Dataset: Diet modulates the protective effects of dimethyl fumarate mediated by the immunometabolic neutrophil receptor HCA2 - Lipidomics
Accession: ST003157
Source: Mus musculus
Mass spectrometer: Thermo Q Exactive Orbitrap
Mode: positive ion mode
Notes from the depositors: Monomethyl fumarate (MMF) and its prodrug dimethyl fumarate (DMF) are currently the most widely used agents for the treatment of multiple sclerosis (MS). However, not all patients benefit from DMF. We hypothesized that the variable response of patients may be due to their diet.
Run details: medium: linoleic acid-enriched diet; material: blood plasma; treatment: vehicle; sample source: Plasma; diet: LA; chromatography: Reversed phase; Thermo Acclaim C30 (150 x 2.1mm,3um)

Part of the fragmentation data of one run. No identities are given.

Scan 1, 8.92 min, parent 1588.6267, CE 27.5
[146.9823,9%]
[184.0739,100%]
[198.0898,5%]
[621.4872,24%]
[622.4910,19%]
[623.4933,8%]
[647.5043,4%]
[745.4817,8%]
[746.4869,8%]
[804.5539,5%]
[805.5648,7%]

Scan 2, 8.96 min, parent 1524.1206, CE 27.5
[184.0740,100%]

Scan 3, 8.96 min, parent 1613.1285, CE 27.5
[146.9823,57%]
[184.0744,17%]
[198.0891,10%]
[313.2754,8%]
[441.2401,5%]
[489.2409,11%]
[599.5051,10%]
[600.5136,6%]
[621.4881,100%]
[622.4906,52%]
[625.5209,9%]
[647.5032,96%]
[648.5074,66%]
[745.4807,34%]
[746.4840,23%]
[771.4996,30%]
[772.5048,23%]
[804.5607,18%]
[805.5573,16%]
[830.5682,22%]
[831.5747,13%]
[1418.7086,5%]

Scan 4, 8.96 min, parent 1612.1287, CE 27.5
[146.9822,36%]
[184.0741,8%]
[198.0898,8%]
[313.2764,6%]
[339.2931,5%]
[489.2401,5%]
[599.5079,8%]
[621.4872,100%]
[621.5872,5%]
[622.4975,4%]
[625.5224,7%]
[647.5026,99%]
[745.4817,32%]
[771.4945,31%]
[804.5532,24%]
[830.5699,20%]
[1386.9752,4%]

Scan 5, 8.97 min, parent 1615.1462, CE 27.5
[146.9821,4%]
[184.0740,100%]
[185.0775,4%]
[622.4876,4%]
[647.5032,5%]
[648.5078,6%]

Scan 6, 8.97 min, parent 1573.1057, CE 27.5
[184.0740,100%]
[185.0773,4%]
[647.5042,6%]
[648.5142,5%]

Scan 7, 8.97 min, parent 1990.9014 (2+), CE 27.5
[313.2745,5%]
[599.5096,9%]
[621.4880,100%]
[622.4886,28%]
[647.5034,31%]
[648.5081,10%]
[745.4803,67%]
[745.6072,4%]
[746.4875,18%]
[771.5024,13%]
[772.5040,7%]
[796.5870,4%]
[804.5550,88%]
[805.5581,26%]
[830.5695,24%]
[831.5792,7%]

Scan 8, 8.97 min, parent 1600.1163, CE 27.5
[146.9823,33%]
[184.0738,75%]
[185.0764,7%]
[198.0894,10%]
[313.2763,7%]
[401.8003,5%]
[447.7481,5%]
[489.2389,6%]
[599.5066,11%]
[621.4881,100%]
[622.4913,32%]
[647.5022,40%]
[648.5007,9%]
[718.1202,6%]
[745.4855,33%]
[746.4849,13%]
[771.4921,10%]
[804.5494,23%]
[805.5606,9%]
[830.5689,11%]
[1040.0671,7%]
[1522.1191,7%]

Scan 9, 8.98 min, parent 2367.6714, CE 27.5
[184.0739,100%]
[185.0775,8%]
[198.0895,10%]
[292.1778,6%]
[305.4153,6%]
[322.5384,6%]
[422.3116,7%]
[478.3282,7%]
[490.6671,6%]
[558.6260,7%]
[621.4869,54%]
[647.5093,9%]
[745.4825,22%]
[804.5524,34%]
[805.5726,8%]

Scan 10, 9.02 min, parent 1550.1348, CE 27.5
[184.0740,100%]

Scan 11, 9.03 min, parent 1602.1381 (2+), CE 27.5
[320.7488,17%]
[381.3600,15%]
[472.5054,20%]
[621.4902,58%]
[622.5005,36%]
[647.5014,100%]
[648.5115,68%]
[745.4825,42%]
[746.4868,22%]
[771.5012,64%]
[772.5051,29%]
[780.5521,23%]
[782.5803,22%]
[804.5582,41%]
[805.5621,26%]
[830.5758,62%]
[831.5725,34%]
[993.6122,22%]
[1039.1816,21%]
[1474.0730,23%]

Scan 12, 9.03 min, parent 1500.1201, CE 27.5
[184.0740,100%]

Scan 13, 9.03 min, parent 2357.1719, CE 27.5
[167.4827,6%]
[184.0738,100%]
[185.0772,8%]
[197.2426,5%]
[198.0896,17%]
[219.1775,6%]
[313.2757,7%]
[467.0880,9%]
[485.5644,8%]
[576.5099,8%]
[597.4889,24%]
[598.5013,8%]
[621.4840,34%]
[647.5059,21%]
[721.0309,8%]
[721.4888,22%]
[745.4763,18%]
[772.5016,9%]
[780.5571,22%]
[804.5593,27%]
[911.2952,9%]

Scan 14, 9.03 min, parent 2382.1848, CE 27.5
[184.0736,100%]
[192.3780,15%]
[201.2101,14%]
[263.8798,15%]
[305.1580,14%]
[444.6622,17%]
[580.5818,17%]
[597.4893,25%]
[621.4857,28%]
[647.5062,60%]

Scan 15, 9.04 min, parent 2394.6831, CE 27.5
[178.0626,32%]
[184.0735,92%]
[188.6651,33%]
[231.1618,33%]
[293.9296,37%]
[373.0534,45%]
[381.5583,37%]
[389.4677,42%]
[391.5061,40%]
[505.9784,39%]
[587.6649,44%]
[621.4847,100%]
[647.5047,79%]
[742.5905,43%]
[1030.8773,52%]

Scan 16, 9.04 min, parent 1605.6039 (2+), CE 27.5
[221.8853,42%]
[230.4692,43%]
[344.6111,63%]
[859.3405,77%]
[1152.1139,78%]
[1697.5854,78%]
[2213.2410,83%]
[2662.1326,79%]
[2807.8313,100%]

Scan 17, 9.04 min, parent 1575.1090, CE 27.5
[119.5369,11%]
[146.9818,35%]
[157.4260,10%]
[179.3304,11%]
[182.9446,11%]
[184.0745,100%]
[203.5877,11%]
[280.1413,12%]
[284.1327,17%]
[306.9102,15%]
[370.9192,15%]
[378.8745,17%]
[575.3187,17%]
[575.5062,18%]
[597.4871,35%]
[621.4974,45%]
[647.5048,28%]
[721.4810,25%]
[745.4900,32%]

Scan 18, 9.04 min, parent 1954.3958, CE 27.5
[146.9823,61%]
[184.0742,49%]
[198.0892,19%]
[412.9328,12%]
[575.5070,31%]
[584.2471,10%]
[597.4895,100%]
[598.4896,23%]
[621.4894,79%]
[622.4913,24%]
[647.5002,50%]
[721.4816,50%]
[722.4828,15%]
[745.4811,35%]
[746.4874,11%]
[771.5018,19%]
[780.5503,72%]
[781.5582,18%]
[804.5562,25%]
[830.5760,18%]
[1524.0402,11%]
[1612.0610,12%]

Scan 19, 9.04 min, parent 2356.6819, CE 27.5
[177.3494,9%]
[184.0742,100%]
[192.0568,8%]
[198.0906,11%]
[597.4933,28%]
[647.5063,18%]
[648.5100,12%]
[745.4821,14%]
[753.9077,11%]
[780.5557,15%]
[781.5566,16%]
[830.5634,15%]
[1509.0979,16%]

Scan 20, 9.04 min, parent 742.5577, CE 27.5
[86.0968,6%]
[91.9485,6%]
[91.9544,6%]
[184.0740,100%]

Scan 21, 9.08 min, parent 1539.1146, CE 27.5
[146.9822,97%]
[184.0739,100%]
[198.0898,10%]
[465.2382,5%]
[575.5060,29%]
[576.5062,13%]
[597.4872,96%]
[598.4905,54%]
[721.4796,49%]
[722.4829,32%]
[780.5537,41%]
[781.5565,31%]

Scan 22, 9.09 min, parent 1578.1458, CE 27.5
[184.0741,100%]
[230.9104,4%]

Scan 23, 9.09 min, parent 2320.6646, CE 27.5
[159.5377,6%]
[184.0740,100%]
[185.0774,11%]
[198.0899,16%]
[253.6844,8%]
[309.7350,8%]
[336.3969,8%]
[380.4208,9%]
[575.5087,15%]
[597.4875,68%]
[598.4884,14%]
[721.4832,30%]
[780.5563,58%]
[1721.3689,14%]
[2081.6348,13%]
[2170.2444,16%]

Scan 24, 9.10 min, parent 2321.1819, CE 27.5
[184.0742,88%]
[185.0758,6%]
[198.0895,17%]
[202.7524,6%]
[209.2441,6%]
[210.5537,6%]
[228.8323,6%]
[482.4771,8%]
[502.3344,14%]
[511.7785,9%]
[575.5065,25%]
[597.4890,100%]
[598.4895,16%]
[621.4883,15%]
[651.3433,10%]
[721.4807,46%]
[722.4808,10%]
[734.9194,9%]
[780.5533,65%]
[781.5657,16%]
[804.5555,11%]

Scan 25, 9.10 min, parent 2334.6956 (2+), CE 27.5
[329.2870,13%]
[575.5107,17%]
[597.4882,50%]
[598.4940,15%]
[647.5021,19%]
[721.4841,50%]
[722.4808,18%]
[780.5558,100%]
[781.5621,37%]
[1517.8063,17%]
[1714.7573,16%]
[1780.9236,18%]
[3107.2397,19%]

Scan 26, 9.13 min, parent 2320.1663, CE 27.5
[170.2501,11%]
[184.0744,100%]
[194.3396,13%]
[196.2406,15%]
[230.5333,15%]
[236.0756,15%]
[256.8981,16%]
[315.7636,17%]
[443.5604,19%]
[502.3319,42%]
[597.4875,34%]
[617.2469,18%]
[780.5581,47%]

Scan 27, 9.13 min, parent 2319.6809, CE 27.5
[184.0737,100%]
[185.0775,13%]
[198.0894,21%]
[220.4380,12%]
[227.8135,12%]
[229.2985,13%]
[478.3329,32%]
[502.3297,16%]
[597.4825,18%]
[677.0374,16%]
[1810.8389,21%]
[1983.5474,21%]
[2296.0938,23%]

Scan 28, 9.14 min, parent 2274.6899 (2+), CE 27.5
[758.5723,100%]
[759.5753,25%]
[772.5936,5%]
[1516.1401,24%]
[1517.1465,15%]

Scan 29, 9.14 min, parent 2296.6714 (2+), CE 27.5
[575.5061,12%]
[597.4875,63%]
[598.4921,11%]
[721.4808,56%]
[722.4846,12%]
[772.5882,5%]
[780.5542,100%]
[781.5587,25%]
[1538.1227,9%]
[1539.1396,4%]

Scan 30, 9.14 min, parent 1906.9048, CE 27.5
[146.9823,9%]
[184.0739,100%]
[198.0899,6%]
[575.5029,7%]
[597.4877,25%]
[598.4906,6%]
[721.4816,18%]
[722.4843,4%]
[758.5711,8%]
[780.5536,19%]
[781.5598,6%]

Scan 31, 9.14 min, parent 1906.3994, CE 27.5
[146.9822,12%]
[184.0739,100%]
[185.0768,4%]
[198.0894,7%]
[502.3315,4%]
[575.5066,9%]
[597.4874,31%]
[598.4930,5%]
[721.4814,18%]
[722.4849,4%]
[758.5792,8%]
[780.5532,23%]
[781.5579,5%]

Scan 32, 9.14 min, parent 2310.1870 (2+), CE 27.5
[575.5068,13%]
[597.4875,60%]
[598.4896,23%]
[621.4910,4%]
[623.5076,10%]
[721.4800,59%]
[722.4846,21%]
[747.4929,9%]
[772.5869,5%]
[780.4115,5%]
[780.5547,100%]
[781.5566,39%]
[782.5690,10%]
[806.5673,16%]
[807.5746,6%]
[1538.1418,6%]
[1539.1241,8%]
[1565.1316,4%]

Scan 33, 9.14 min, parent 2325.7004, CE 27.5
[184.0739,100%]
[185.0773,6%]
[597.4888,4%]
[598.4920,4%]
[758.5747,5%]

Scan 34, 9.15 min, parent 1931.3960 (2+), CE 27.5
[575.5066,15%]
[576.5063,6%]
[597.4872,71%]
[598.4907,31%]
[599.4925,4%]
[623.4963,14%]
[624.5121,8%]
[721.4813,62%]
[722.4846,23%]
[747.4949,11%]
[748.4997,5%]
[772.5974,4%]
[780.5534,100%]
[781.5561,49%]
[782.5659,9%]
[806.5716,23%]
[807.5703,10%]
[1538.1454,4%]
[3271.9629,5%]

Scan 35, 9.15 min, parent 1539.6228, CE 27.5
[146.9822,13%]
[184.0739,100%]
[597.4864,10%]
[598.4909,8%]
[721.4794,5%]
[722.4854,4%]
[780.5508,5%]

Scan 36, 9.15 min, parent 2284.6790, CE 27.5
[184.0738,100%]
[185.0774,5%]
[303.5814,5%]
[597.4918,19%]
[610.9132,6%]
[721.4868,15%]
[758.5754,7%]
[780.5536,14%]
[800.4683,7%]
[1090.0135,6%]
[1785.6659,6%]
[1831.6304,6%]
[2090.8359,8%]

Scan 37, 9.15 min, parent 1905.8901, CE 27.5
[146.9818,17%]
[184.0740,100%]
[198.0903,6%]
[333.8216,4%]
[448.9261,5%]
[466.2070,5%]
[502.3340,7%]
[575.5046,10%]
[597.4880,31%]
[598.4937,6%]
[721.4901,22%]
[758.5775,8%]
[780.5513,26%]
[781.5711,6%]

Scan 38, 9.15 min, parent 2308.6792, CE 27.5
[181.8677,5%]
[184.0739,63%]
[198.0891,27%]
[247.3185,7%]
[263.5165,6%]
[438.7475,8%]
[478.3329,16%]
[502.3320,29%]
[575.5051,29%]
[597.4885,100%]
[598.4929,13%]
[621.4943,16%]
[623.5023,12%]
[647.5883,9%]
[702.9268,9%]
[721.4836,70%]
[722.4747,12%]
[780.5511,81%]
[781.5599,17%]
[1466.1431,10%]
[1539.0886,11%]
[1740.6415,11%]

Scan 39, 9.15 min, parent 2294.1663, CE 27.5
[184.0741,79%]
[198.0897,54%]
[431.8977,14%]
[478.3313,71%]
[502.3296,100%]
[503.3356,19%]
[575.5063,30%]
[633.3672,14%]
[669.6664,14%]
[777.5480,46%]
[778.0406,16%]
[796.5173,30%]
[834.7467,15%]
[1052.7632,21%]
[1076.7655,31%]
[1156.3163,28%]
[1156.8365,53%]
[1157.3340,50%]
[1157.8268,21%]
[1536.1213,19%]
[1765.7106,17%]
[1833.6146,17%]

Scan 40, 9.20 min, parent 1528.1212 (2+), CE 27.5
[478.3309,28%]
[502.3300,63%]
[503.3378,12%]
[575.5060,20%]
[576.5098,11%]
[597.4862,79%]
[598.4903,36%]
[721.4809,67%]
[722.4810,23%]
[758.5719,53%]
[759.5797,25%]
[770.5726,16%]
[773.5848,6%]
[780.5524,100%]
[781.5555,42%]
[1020.7308,11%]
[1036.7776,8%]
[1148.3494,7%]
[1148.8408,14%]
[1149.3412,14%]
[1517.1560,8%]
[1528.1160,22%]

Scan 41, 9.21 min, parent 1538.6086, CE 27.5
[146.9823,80%]
[184.0740,9%]
[198.0894,8%]
[465.2406,5%]
[575.5057,26%]
[597.4875,100%]
[598.4897,12%]
[721.4803,52%]
[722.4883,5%]
[780.5544,43%]
[781.5548,8%]

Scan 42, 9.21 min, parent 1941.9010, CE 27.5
[146.9820,21%]
[160.5455,8%]
[184.0738,100%]
[187.1912,11%]
[198.0902,57%]
[285.4904,10%]
[293.3042,9%]
[443.2585,14%]
[478.3332,44%]
[480.3218,11%]
[502.3285,65%]
[503.3319,28%]
[504.3479,34%]
[575.5058,35%]
[576.5140,19%]
[597.4888,52%]
[621.4878,16%]
[721.4821,28%]
[753.6002,13%]
[780.5540,19%]
[790.5604,18%]
[999.9715,13%]

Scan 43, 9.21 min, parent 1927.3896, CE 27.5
[184.0739,64%]
[198.0901,57%]
[478.3312,64%]
[502.3311,100%]
[504.3445,17%]
[575.5057,24%]
[601.5267,10%]
[649.4269,10%]
[737.4477,13%]
[777.5456,24%]
[778.0632,16%]
[781.1926,9%]
[790.5513,23%]
[796.5257,32%]
[820.5280,11%]
[822.5377,13%]
[920.5148,11%]
[1052.7535,9%]
[1076.7670,23%]
[1156.8342,11%]
[1169.3398,22%]
[1169.8267,15%]

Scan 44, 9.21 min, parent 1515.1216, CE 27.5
[184.0740,100%]

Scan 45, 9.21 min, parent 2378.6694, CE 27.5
[184.0739,100%]
[212.9894,5%]
[248.5350,5%]
[300.1093,5%]
[406.9412,7%]
[599.5147,6%]
[2334.8560,9%]

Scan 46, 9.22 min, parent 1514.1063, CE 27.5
[104.5821,4%]
[165.5781,4%]
[184.0740,100%]
[212.3446,5%]
[270.1503,5%]
[327.0525,5%]
[327.5679,5%]
[327.6175,6%]
[458.4398,5%]
[513.5848,5%]
[882.6259,5%]
[903.3395,6%]
[935.6481,5%]

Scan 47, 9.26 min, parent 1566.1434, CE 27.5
[146.9823,5%]
[184.0740,100%]

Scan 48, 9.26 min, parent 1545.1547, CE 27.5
[184.0740,100%]
[185.0775,16%]
[186.0783,6%]

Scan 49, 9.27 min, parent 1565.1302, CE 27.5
[146.9823,100%]
[184.0740,83%]
[198.0897,15%]
[465.2383,8%]
[575.5049,21%]
[576.5074,12%]
[597.4874,74%]
[598.4905,39%]
[601.5206,19%]
[602.5215,9%]
[623.5029,71%]
[624.5065,40%]
[721.4810,36%]
[722.4838,23%]
[747.4957,33%]
[748.5006,20%]
[780.5544,36%]
[781.5571,21%]
[806.5700,34%]
[807.5710,20%]

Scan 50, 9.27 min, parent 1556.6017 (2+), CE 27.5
[478.3308,32%]
[494.2350,5%]
[502.3310,100%]
[503.3341,18%]
[504.3468,13%]
[575.5061,18%]
[601.5220,6%]
[680.2460,17%]
[772.5843,6%]
[812.4912,19%]
[813.4931,5%]
[836.4865,5%]
[838.5066,8%]
[936.4933,6%]
[1068.7390,6%]
[1094.7546,6%]
[1164.3147,13%]
[1164.8168,12%]
[1177.3245,38%]
[1177.8232,42%]
[1178.3239,10%]
[1556.6024,37%]

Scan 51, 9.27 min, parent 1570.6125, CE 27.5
[184.0740,100%]
[185.0774,12%]

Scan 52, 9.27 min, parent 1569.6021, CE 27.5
[184.0740,100%]
[185.0774,7%]

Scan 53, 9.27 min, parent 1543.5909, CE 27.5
[184.0740,100%]
[185.0774,7%]

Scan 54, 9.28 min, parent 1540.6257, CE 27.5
[146.9822,4%]
[184.0740,100%]

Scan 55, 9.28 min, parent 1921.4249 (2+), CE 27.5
[478.3311,9%]
[502.3277,8%]
[503.3395,10%]
[575.5010,11%]
[597.4887,63%]
[598.4914,32%]
[621.6453,10%]
[721.4838,42%]
[722.4835,21%]
[723.4938,14%]
[747.4993,18%]
[758.5721,100%]
[759.5807,32%]
[780.5504,81%]
[781.5497,39%]
[782.5565,15%]
[784.5941,59%]
[785.6005,13%]
[799.1907,10%]
[806.5684,24%]
[1542.1429,27%]
[1590.4269,13%]

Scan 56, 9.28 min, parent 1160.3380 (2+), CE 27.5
[184.0736,17%]
[268.2541,5%]
[372.4700,5%]
[465.2393,7%]
[575.5071,25%]
[576.5109,18%]
[577.5136,6%]
[597.4874,100%]
[598.4914,67%]
[599.4954,7%]
[627.3809,6%]
[721.4794,65%]
[722.4877,45%]
[780.5532,89%]
[781.5563,58%]
[782.5634,14%]
[940.3481,8%]
[1049.9729,6%]
[1777.0315,7%]
[2095.5625,8%]

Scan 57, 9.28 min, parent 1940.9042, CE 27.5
[184.0740,100%]
[185.0766,9%]
[198.0897,40%]
[199.0927,5%]
[246.3182,5%]
[255.0186,5%]
[478.3305,27%]
[502.3298,75%]
[503.3390,8%]
[504.3480,19%]
[575.5062,16%]
[576.5108,9%]
[585.1864,7%]
[737.4425,9%]
[777.5426,8%]
[780.5577,8%]
[790.5533,10%]
[796.5265,14%]
[820.5247,8%]
[822.5350,10%]
[920.5066,9%]
[1169.8295,12%]

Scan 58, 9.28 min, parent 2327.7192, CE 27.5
[184.0739,100%]
[185.0777,6%]
[597.4871,7%]
[598.4903,4%]
[623.5048,7%]
[721.4849,5%]
[780.5560,6%]
[781.5613,4%]
[784.5884,4%]
[806.5652,5%]

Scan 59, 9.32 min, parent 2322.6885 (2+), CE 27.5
[575.5054,11%]
[597.4872,56%]
[598.4901,14%]
[601.5208,6%]
[623.5048,33%]
[624.5060,6%]
[721.4807,58%]
[722.4839,15%]
[747.4948,26%]
[748.5022,8%]
[772.5894,4%]
[780.5540,100%]
[781.5546,22%]
[806.5692,52%]
[807.5695,12%]
[1564.1237,10%]
[1565.1184,4%]

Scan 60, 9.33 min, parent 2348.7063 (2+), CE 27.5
[575.5034,7%]
[597.4879,35%]
[598.4919,10%]
[601.5245,11%]
[623.5027,58%]
[624.5044,13%]
[721.4805,36%]
[722.4846,12%]
[747.4967,57%]
[748.5002,16%]
[780.5538,57%]
[781.5574,19%]
[782.5646,4%]
[804.5596,4%]
[806.5696,100%]
[807.5726,29%]
[830.5762,5%]
[1564.1251,6%]
[1590.1578,4%]
